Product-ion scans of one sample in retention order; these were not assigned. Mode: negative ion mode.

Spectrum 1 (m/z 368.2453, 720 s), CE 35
   Product m/z      abundance
        66.906             37
        83.065             36
       102.955             39
       113.115             36
       131.041             40
       140.028             36
       224.075             37
       324.090            100

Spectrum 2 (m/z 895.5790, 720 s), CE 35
   Product m/z      abundance
        98.918             21
        98.948             19
       104.886             20
       186.848             34
       200.052             36
       269.277             39
       434.518             44
       536.564             35
       606.198             39
       849.572            100

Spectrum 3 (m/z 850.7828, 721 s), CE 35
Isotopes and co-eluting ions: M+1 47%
   Product m/z      abundance
       110.899             52
       126.155             55
       129.895             57
       132.023             84
       135.983             72
       149.977             58
       157.968             68
       231.007             70
       251.140             66
       253.841             75
       255.231             82
       283.261             86
       458.011             76
       672.521            100

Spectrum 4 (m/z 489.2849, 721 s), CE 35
   Product m/z      abundance
       112.985            100
       158.073             30
       181.167             27
       482.399             32

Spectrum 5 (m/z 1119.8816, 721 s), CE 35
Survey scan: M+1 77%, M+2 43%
   Product m/z      abundance
       114.135             11
       149.832             16
       163.200             15
       177.890             20
       291.179             19
       352.732             23
       592.028             23
       941.779            100
       983.823             25

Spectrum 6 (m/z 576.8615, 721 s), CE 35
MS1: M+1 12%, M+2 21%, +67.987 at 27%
   Product m/z      abundance
       174.955            100
       192.980             19
       217.035             19
       252.089             22
       263.150             26
       304.913             61
       440.043             21

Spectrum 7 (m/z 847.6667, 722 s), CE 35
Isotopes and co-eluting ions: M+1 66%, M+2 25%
   Product m/z      abundance
       132.937             20
       263.192             33
       336.794             29
       356.802             33
       394.188             32
       519.365             27
       596.405             29
       606.482             34
       627.518            100
       669.566             95
       801.663             93
       841.694             30

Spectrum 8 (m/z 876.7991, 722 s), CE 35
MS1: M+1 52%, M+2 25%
   Product m/z      abundance
        99.011             38
       120.885             51
       152.893             57
       167.915             60
       245.208             66
       281.246             93
       711.399             82
       740.591             77
       830.638            100

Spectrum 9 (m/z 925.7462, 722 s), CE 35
   Product m/z      abundance
        95.962             50
       118.962             71
       121.884             67
       170.794             86
       311.111             96
       322.063             90
       405.762            100
       427.747             88

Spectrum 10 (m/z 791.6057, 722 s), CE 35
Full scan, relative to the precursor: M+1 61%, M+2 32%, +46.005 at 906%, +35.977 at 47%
   Product m/z      abundance
        91.018             14
       134.064             19
       197.071             24
       246.778             28
       267.269             24
       322.882             29
       488.267             33
       655.549            100
       745.398             35
       745.600             34

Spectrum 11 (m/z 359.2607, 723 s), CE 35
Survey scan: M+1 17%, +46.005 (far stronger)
   Product m/z      abundance
       154.897             33
       162.093             24
       164.927             35
       178.950             23
       183.157             23
       331.265            100

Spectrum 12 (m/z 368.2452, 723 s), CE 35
   Product m/z      abundance
       156.095             26
       163.996             28
       164.182             28
       176.811             28
       222.881             27
       224.076             30
       296.097             75
       316.658             31
       324.092            100
       357.058             36

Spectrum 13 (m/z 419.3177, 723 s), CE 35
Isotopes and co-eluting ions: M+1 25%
   Product m/z      abundance
       125.882             30
       218.852             28
       295.128             36
       340.747             30
       357.282            100
       375.767             32

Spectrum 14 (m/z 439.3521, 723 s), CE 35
   Product m/z      abundance
        86.107             33
        91.991             30
       138.929             38
       159.973             31
       166.923            100
       174.955             31
       213.854             35
       234.911             64

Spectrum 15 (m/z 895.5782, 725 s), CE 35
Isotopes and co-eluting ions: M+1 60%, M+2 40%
   Product m/z      abundance
        93.982             12
       129.964             16
       136.925             20
       150.960             21
       164.859             24
       225.226             21
       249.952             21
       295.712             24
       309.718             27
       324.775             23
       354.440             22
       533.594             23
       643.731             26
       666.642             25
       721.533             26
       795.109             24
       849.572            100

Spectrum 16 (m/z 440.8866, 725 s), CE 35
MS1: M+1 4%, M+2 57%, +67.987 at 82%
   Product m/z      abundance
        68.993              5
        99.021              4
       146.960             30
       164.055              4
       174.955            100
       304.912             86
       351.871              4

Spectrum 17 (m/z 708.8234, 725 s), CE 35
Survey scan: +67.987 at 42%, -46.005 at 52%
   Product m/z      abundance
       112.127             62
       174.956            100
       254.313             51
       368.890             60
       414.094             64
       448.994             67

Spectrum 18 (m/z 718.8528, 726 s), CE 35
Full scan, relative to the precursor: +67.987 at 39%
   Product m/z      abundance
       174.948             24
       174.956            100
       188.971             26
       242.943             60
       310.931             33
       317.297             27
       361.052             26
       378.919             49
       521.160             25
       554.007             30
       579.427             28
       672.362             28

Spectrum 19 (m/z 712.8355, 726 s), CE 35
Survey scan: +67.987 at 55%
   Product m/z      abundance
       174.956             52
       175.033             16
       180.845             15
       200.850             17
       252.033             15
       304.914            100
       372.901             39
       432.297             19
       440.887             36
       527.076             17
       529.218             20
       616.637             17

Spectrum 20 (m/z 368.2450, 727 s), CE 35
   Product m/z      abundance
        87.862             24
        89.018             22
       101.897             21
       115.992             22
       141.017             24
       164.019             23
       182.051             25
       224.076             45
       268.065             36
       296.096             63
       322.872             22
       324.091            100

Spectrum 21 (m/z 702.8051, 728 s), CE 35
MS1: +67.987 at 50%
   Product m/z      abundance
        94.051             28
       147.142             32
       164.928             38
       174.956             65
       189.932             30
       247.032             31
       268.265             46
       282.183             34
       283.107             34
       294.885             47
       304.915            100
       308.348             32
       367.998             36
       430.858             41

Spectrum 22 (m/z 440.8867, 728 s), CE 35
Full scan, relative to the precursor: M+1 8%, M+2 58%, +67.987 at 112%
   Product m/z      abundance
        76.016              5
        89.031              4
       146.960             25
       164.833              4
       174.955            100
       304.912             74

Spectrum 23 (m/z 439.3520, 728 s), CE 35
   Product m/z      abundance
        84.107             23
       109.125             24
       116.112             23
       146.960             32
       148.038             29
       166.923            100
       174.955             74
       234.910             38
       238.971             26
       302.897             33

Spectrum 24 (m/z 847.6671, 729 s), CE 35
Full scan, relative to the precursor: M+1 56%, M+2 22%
   Product m/z      abundance
       107.091             10
       110.866             11
       149.985             14
       185.966             13
       247.101             16
       368.004             19
       627.516             32
       669.565            100
       801.662             47
       807.084             19

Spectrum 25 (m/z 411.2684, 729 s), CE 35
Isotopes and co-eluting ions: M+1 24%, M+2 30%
   Product m/z      abundance
        78.918            100
       120.855             88
       156.103             78
       353.996             82

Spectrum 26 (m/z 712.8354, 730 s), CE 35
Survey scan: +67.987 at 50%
   Product m/z      abundance
       140.140             16
       174.949             17
       174.956             64
       304.914            100
       306.679             18
       434.228             18
       440.889             34
       599.357             17

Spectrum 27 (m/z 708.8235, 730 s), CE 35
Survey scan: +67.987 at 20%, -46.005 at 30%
   Product m/z      abundance
        90.012             33
       100.998             39
       127.121             32
       136.038             36
       136.044             36
       164.927            100
       174.956             56
       186.977             33
       203.872             34
       215.170             35
       232.915             42
       252.296             37
       252.310             36
       273.774             36
       288.037             37
       368.889             64
       386.045             41
       528.971             35

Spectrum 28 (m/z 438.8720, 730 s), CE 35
   Product m/z      abundance
       161.847             18
       166.923            100
       174.955             46
       234.910             30
       289.066             16
       289.775             18
       340.370             18
       351.885             17

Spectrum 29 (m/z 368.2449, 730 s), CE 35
   Product m/z      abundance
        61.948             31
        77.108             26
        77.111             27
       101.977             31
       199.044             34
       224.076             30
       296.096             38
       324.091            100

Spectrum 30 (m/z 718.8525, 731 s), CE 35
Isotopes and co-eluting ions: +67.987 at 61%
   Product m/z      abundance
        95.877             17
       171.993             18
       174.956            100
       230.994             16
       242.943             29
       252.873             14
       291.734             15
       310.932             20
       311.022             16
       377.046             15
       378.919             37
       574.476             16
       591.609             16
       672.363             28

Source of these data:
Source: Homo sapiens
Acquired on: Obitrap ID-X Tribrid
This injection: material: tibial bone; method: HILIC, negative ESI, metabolomics; clinical group: deceased body donor; decomposition stage: Fresh; time: 2-10 days (fresh, pre-placement)
Dataset: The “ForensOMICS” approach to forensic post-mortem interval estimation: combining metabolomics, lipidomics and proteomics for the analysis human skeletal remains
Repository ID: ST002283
